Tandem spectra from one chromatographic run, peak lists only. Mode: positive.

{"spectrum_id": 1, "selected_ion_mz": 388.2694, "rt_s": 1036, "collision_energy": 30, "peaks": {"88.1117": 100.0,"74.0958": 26.8,"59.0604": 21.4,"54.9165": 19.9}}

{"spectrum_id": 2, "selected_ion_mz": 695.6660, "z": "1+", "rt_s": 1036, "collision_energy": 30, "peaks": {"658.7687": 90.7,"615.6313": 69.5,"414.9206": 83.3,"102.1279": 78.6,"87.0319": 100.0}}

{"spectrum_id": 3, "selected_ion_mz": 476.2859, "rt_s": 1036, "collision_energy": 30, "peaks": {"239.0734": 35.8,"178.1260": 38.3,"178.1040": 36.4,"126.0778": 38.2,"123.0803": 37.6,"102.1275": 48.7,"88.1121": 100.0,"74.0958": 38.8}}

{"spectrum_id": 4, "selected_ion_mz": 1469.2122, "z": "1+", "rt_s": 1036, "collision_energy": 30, "peaks": {"504.3233": 58.7,"396.9798": 65.9,"339.2925": 100.0,"192.1942": 71.8}}

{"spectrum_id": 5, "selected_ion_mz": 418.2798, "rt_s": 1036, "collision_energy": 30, "peaks": {"392.0157": 35.5,"366.3489": 31.2,"102.1275": 52.4,"88.1122": 100.0,"59.0605": 34.8}}

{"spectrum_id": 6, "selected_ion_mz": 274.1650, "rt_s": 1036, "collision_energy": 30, "peaks": {"189.4828": 85.2,"152.6849": 85.5,"120.3419": 70.5,"113.0594": 100.0,"54.2524": 76.8}}

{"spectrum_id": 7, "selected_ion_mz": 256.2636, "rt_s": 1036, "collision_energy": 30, "peaks": {"256.2624": 100.0,"193.8468": 14.4,"187.8713": 14.5,"117.0048": 13.4,"111.0800": 13.5,"94.9666": 13.8}}

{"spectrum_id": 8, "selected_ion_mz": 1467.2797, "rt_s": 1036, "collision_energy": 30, "peaks": {"416.1325": 39.3,"184.0741": 100.0,"167.9693": 40.1,"167.5705": 39.0,"151.4626": 37.0}}

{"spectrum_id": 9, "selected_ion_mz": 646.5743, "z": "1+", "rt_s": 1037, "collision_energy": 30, "peaks": {"646.8584": 0.7,"646.8000": 0.6,"646.5739": 100.0,"646.3471": 0.6,"646.2899": 0.7}}

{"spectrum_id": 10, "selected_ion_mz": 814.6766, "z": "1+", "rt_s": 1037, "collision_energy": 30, "peaks": {"616.6028": 20.2,"525.0609": 8.6,"445.5135": 10.1,"250.2535": 50.8,"195.7794": 8.4,"184.0733": 100.0,"135.8474": 8.0,"89.1150": 7.6,"88.1122": 36.1}}

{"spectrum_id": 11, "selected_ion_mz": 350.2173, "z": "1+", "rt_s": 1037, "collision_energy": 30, "peaks": {"220.2436": 100.0,"194.4963": 90.1,"92.9613": 88.9,"51.8531": 80.3}}

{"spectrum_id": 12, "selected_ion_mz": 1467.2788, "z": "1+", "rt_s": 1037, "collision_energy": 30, "peaks": {"722.7782": 55.5,"347.3388": 58.3,"332.9390": 58.0,"184.0734": 100.0}}

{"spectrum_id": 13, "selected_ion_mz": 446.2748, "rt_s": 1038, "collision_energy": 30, "peaks": {"285.8404": 17.9,"161.2563": 18.6,"113.3267": 15.4,"102.1275": 28.2,"97.7864": 15.4,"88.1121": 100.0,"62.7229": 16.3,"60.6709": 19.2,"57.2216": 15.0}}

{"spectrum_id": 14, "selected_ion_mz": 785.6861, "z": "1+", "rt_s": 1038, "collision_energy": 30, "peaks": {"441.5109": 27.2,"184.0738": 100.0,"134.6438": 30.7,"125.7462": 31.9,"88.1119": 46.1,"85.8384": 28.2}}

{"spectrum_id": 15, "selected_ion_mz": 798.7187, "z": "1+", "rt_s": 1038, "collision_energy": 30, "peaks": {"489.4225": 26.4,"482.8795": 25.9,"250.2531": 29.1,"184.0733": 100.0}}

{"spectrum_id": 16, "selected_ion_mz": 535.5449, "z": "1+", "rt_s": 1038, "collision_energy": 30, "peaks": {"415.8081": 34.3,"361.6920": 38.5,"274.9183": 46.8,"117.9540": 38.3,"88.1116": 64.6,"86.0248": 37.1,"59.0603": 100.0}}

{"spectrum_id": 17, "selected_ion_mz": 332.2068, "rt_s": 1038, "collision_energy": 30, "peaks": {"277.1269": 36.7,"126.6317": 32.6,"110.0669": 35.8,"88.1121": 100.0,"55.8661": 37.9,"53.4801": 35.1}}

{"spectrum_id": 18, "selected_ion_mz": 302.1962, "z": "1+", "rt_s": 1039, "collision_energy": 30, "peaks": {"124.4138": 86.1,"115.1819": 100.0,"59.1145": 89.7}}

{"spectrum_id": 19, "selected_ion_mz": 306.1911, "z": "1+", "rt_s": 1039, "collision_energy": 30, "peaks": {"104.9430": 100.0,"69.8543": 87.3,"61.1341": 86.9}}

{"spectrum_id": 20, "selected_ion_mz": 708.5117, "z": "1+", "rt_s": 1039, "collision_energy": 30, "peaks": {"663.4559": 29.3,"607.3930": 84.2,"551.3273": 100.0,"495.2661": 94.8,"439.2011": 13.1,"173.1966": 10.6,"113.0603": 10.9}}

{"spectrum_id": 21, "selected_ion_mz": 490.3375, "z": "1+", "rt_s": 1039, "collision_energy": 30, "peaks": {"97.1010": 54.6,"88.1120": 100.0,"71.0855": 39.2,"59.0603": 39.0,"57.0697": 37.6}}

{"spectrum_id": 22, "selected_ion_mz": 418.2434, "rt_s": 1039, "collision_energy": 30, "peaks": {"374.3704": 29.6,"371.4009": 31.0,"123.0567": 30.9,"102.1278": 34.0,"99.0443": 45.3,"88.1120": 100.0,"74.0964": 36.3,"59.0604": 36.5}}

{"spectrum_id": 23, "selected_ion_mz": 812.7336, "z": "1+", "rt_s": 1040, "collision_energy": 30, "peaks": {"671.5984": 100.0,"671.3705": 53.8,"266.2486": 88.9,"250.2540": 78.1,"184.0733": 80.1,"88.1120": 85.5}}

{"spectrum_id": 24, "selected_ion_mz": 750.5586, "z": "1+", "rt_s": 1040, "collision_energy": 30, "peaks": {"297.8926": 3.8,"158.3515": 4.2,"156.1105": 4.2,"88.1119": 100.0}}

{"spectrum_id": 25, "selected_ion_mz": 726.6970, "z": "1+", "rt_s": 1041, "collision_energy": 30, "peaks": {"352.6947": 86.7,"179.9927": 91.6,"108.3572": 89.9,"98.0511": 100.0}}

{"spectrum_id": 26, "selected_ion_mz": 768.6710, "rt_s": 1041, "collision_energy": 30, "peaks": {"725.5460": 100.0,"649.5240": 25.8,"605.5853": 64.1,"447.3454": 33.2,"445.3331": 17.3,"288.0383": 19.2,"164.0082": 56.4,"126.9088": 18.2,"120.9661": 35.1,"85.1009": 27.5}}

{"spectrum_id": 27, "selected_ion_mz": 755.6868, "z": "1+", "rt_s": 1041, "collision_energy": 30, "peaks": {"444.1420": 90.8,"241.0958": 100.0,"208.9650": 75.9,"128.9626": 79.1,"107.0291": 90.3}}

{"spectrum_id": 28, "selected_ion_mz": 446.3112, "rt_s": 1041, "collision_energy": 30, "peaks": {"348.5151": 27.0,"205.7858": 23.9,"119.4559": 24.3,"116.5784": 20.6,"110.5461": 24.5,"102.1274": 30.9,"99.1965": 24.7,"88.1120": 100.0,"77.6368": 23.3}}

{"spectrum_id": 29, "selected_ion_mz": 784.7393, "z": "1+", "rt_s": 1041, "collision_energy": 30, "peaks": {"184.0732": 7.8,"89.1155": 1.9,"88.1120": 100.0,"88.0757": 1.2}}

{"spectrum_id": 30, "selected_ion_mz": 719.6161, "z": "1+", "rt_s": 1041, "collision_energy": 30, "peaks": {"719.6154": 100.0,"659.5977": 2.3,"79.9576": 5.4}}

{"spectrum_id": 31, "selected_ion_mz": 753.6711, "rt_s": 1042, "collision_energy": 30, "peaks": {"343.7173": 49.4,"254.1083": 48.4,"184.0738": 100.0}}

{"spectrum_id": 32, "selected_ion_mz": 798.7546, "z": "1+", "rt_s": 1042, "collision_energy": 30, "peaks": {"620.6241": 10.8,"618.6077": 25.9,"617.6024": 8.8,"268.2642": 7.2,"252.2606": 19.5,"251.2562": 81.8,"250.2528": 100.0,"239.2553": 15.1,"238.2530": 14.1,"102.1276": 28.7}}

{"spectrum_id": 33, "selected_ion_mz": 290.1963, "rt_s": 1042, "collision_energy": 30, "peaks": {"181.0023": 40.4,"169.0850": 100.0,"135.9919": 41.5}}

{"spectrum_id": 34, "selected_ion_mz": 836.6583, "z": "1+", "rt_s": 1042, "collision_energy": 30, "peaks": {"836.6574": 100.0,"470.3113": 0.7,"184.0729": 2.7,"93.0740": 0.7,"92.9627": 5.5}}

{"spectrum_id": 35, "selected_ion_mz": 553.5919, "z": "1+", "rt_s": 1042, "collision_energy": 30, "peaks": {"550.1943": 83.1,"396.3372": 94.7,"187.2276": 89.1,"144.0632": 89.6,"88.1119": 100.0}}

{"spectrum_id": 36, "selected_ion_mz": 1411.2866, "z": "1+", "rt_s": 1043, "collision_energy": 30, "peaks": {"867.2681": 83.3,"452.4363": 80.1,"173.0802": 100.0}}

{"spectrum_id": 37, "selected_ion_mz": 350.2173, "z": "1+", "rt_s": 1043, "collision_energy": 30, "peaks": {"227.8969": 66.3,"97.5271": 84.9,"95.6166": 69.9,"88.8295": 80.8,"73.3833": 63.8,"72.2319": 64.9,"64.5732": 100.0,"58.6228": 73.7}}

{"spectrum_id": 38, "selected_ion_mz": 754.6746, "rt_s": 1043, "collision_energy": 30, "peaks": {"260.1860": 79.6,"218.7809": 89.8,"184.0738": 100.0,"161.9879": 86.7,"114.0166": 89.9}}

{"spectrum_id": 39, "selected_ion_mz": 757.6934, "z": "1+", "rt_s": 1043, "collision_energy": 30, "peaks": {"502.1235": 86.0,"316.1646": 87.4,"268.4634": 87.5,"160.1810": 77.1,"128.1805": 87.5,"113.7215": 83.7,"90.7135": 100.0}}

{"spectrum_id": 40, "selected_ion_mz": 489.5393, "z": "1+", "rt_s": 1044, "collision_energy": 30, "peaks": {"472.3335": 38.6,"259.2649": 41.3,"111.1167": 68.0,"97.1011": 98.0,"88.1121": 100.0,"83.0856": 65.7,"71.0855": 49.4,"59.0602": 87.3,"57.0698": 87.7}}

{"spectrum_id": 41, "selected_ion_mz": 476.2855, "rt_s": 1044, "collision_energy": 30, "peaks": {"102.1279": 76.5,"88.1121": 100.0,"66.0175": 46.4,"59.0600": 53.1}}

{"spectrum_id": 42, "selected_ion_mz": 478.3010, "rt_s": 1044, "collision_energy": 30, "peaks": {"88.1119": 100.0,"76.4324": 4.1,"59.0604": 7.0}}

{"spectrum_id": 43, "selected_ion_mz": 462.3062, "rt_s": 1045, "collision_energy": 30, "peaks": {"143.8500": 35.4,"111.1159": 41.5,"102.1280": 56.8,"97.1010": 81.7,"88.1121": 100.0,"83.0854": 51.0,"71.1028": 35.6,"71.0854": 47.9,"69.0701": 39.9,"57.0699": 39.2}}

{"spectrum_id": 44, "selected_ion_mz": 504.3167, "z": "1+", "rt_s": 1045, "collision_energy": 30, "peaks": {"102.1277": 35.0,"99.0439": 22.2,"88.1120": 100.0,"59.0602": 39.6}}

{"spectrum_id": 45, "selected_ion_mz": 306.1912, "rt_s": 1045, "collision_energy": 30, "peaks": {"271.1287": 89.2,"222.2512": 99.8,"77.0804": 100.0}}

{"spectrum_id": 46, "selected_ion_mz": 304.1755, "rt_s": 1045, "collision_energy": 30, "peaks": {"237.1608": 79.4,"213.2481": 100.0,"133.2158": 74.1,"101.4630": 79.8,"74.3163": 79.8,"72.1965": 76.3,"64.6822": 71.2}}

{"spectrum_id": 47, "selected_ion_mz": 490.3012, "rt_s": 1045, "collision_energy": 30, "peaks": {"333.0329": 19.8,"204.9296": 24.3,"195.1574": 29.5,"99.0433": 30.6,"88.1119": 100.0,"77.9963": 23.6,"52.9810": 25.6}}

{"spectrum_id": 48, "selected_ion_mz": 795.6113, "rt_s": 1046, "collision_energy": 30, "peaks": {"795.6125": 19.8,"634.6133": 3.6,"618.6195": 8.1,"616.6052": 21.2,"604.6038": 3.9,"384.3847": 3.1,"268.2636": 7.8,"250.2528": 100.0,"238.2531": 16.6,"95.0857": 2.8}}

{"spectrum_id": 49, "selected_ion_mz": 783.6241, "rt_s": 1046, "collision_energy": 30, "peaks": {"564.9023": 68.2,"184.0734": 77.9,"178.0840": 70.0,"88.1121": 100.0}}

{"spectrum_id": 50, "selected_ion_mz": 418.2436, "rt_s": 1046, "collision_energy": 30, "peaks": {"102.1276": 47.5,"88.1118": 100.0,"79.9030": 38.4,"68.0336": 34.5}}

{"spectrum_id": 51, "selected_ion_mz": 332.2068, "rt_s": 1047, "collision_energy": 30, "peaks": {"272.5992": 56.8,"253.1107": 56.5,"185.6960": 53.3,"123.0804": 56.1,"88.3332": 57.1,"88.1123": 100.0,"73.7301": 52.1,"64.4641": 68.9}}

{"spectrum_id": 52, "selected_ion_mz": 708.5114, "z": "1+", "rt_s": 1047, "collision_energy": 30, "peaks": {"663.4533": 37.6,"607.3892": 82.6,"551.3271": 100.0,"495.2654": 91.3,"439.2059": 18.6,"254.0738": 8.7,"226.7614": 8.4}}

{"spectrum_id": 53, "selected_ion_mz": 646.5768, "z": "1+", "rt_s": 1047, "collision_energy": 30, "peaks": {"646.5825": 100.0,"495.3518": 22.1,"267.2081": 21.1,"231.9213": 18.7,"201.1638": 43.0,"88.1125": 21.6}}

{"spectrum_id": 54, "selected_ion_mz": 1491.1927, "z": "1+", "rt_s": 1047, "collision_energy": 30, "peaks": {"606.5892": 24.6,"605.5851": 100.0,"231.0209": 9.2,"185.1960": 8.5,"184.0752": 12.7}}

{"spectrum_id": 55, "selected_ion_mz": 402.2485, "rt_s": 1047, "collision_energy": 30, "peaks": {"387.0229": 32.6,"102.1275": 73.2,"96.8952": 31.0,"88.1121": 100.0,"80.8707": 35.0,"59.0606": 41.5}}

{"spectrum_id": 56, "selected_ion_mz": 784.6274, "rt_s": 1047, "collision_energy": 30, "peaks": {"507.3403": 7.9,"491.3241": 8.3,"210.0907": 8.4,"184.0741": 26.8,"88.1119": 100.0}}

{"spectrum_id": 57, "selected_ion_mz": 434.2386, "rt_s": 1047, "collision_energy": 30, "peaks": {"273.2758": 26.5,"225.0084": 27.1,"102.1392": 29.5,"88.1119": 100.0}}

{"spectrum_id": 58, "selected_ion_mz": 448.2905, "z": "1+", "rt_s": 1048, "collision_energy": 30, "peaks": {"448.2892": 11.7,"406.2275": 10.9,"88.1119": 100.0,"59.0603": 19.5,"55.9604": 10.4}}

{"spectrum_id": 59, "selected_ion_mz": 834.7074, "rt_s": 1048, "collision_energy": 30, "peaks": {"793.0310": 1.6,"748.0314": 1.8,"187.0802": 3.2,"186.0776": 15.0,"185.0769": 25.6,"184.0732": 100.0,"124.9999": 3.2,"104.1073": 1.7}}

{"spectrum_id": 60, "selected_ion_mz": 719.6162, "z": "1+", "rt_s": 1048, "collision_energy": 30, "peaks": {"719.6159": 100.0,"659.5923": 3.1,"579.5669": 1.2,"421.1314": 1.0,"241.8806": 1.0,"112.0612": 1.1,"79.9578": 5.8}}

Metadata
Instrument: Thermo Orbitrap ID-X Tribrid
Sample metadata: run type: pooled QC; method: positive mode lipidomics, C18; material: Worms; chromatography: Reversed phase; Thermo Accucore Vanquish C18+ UHPLC (100 x 2.1mm, 1.5um)
Data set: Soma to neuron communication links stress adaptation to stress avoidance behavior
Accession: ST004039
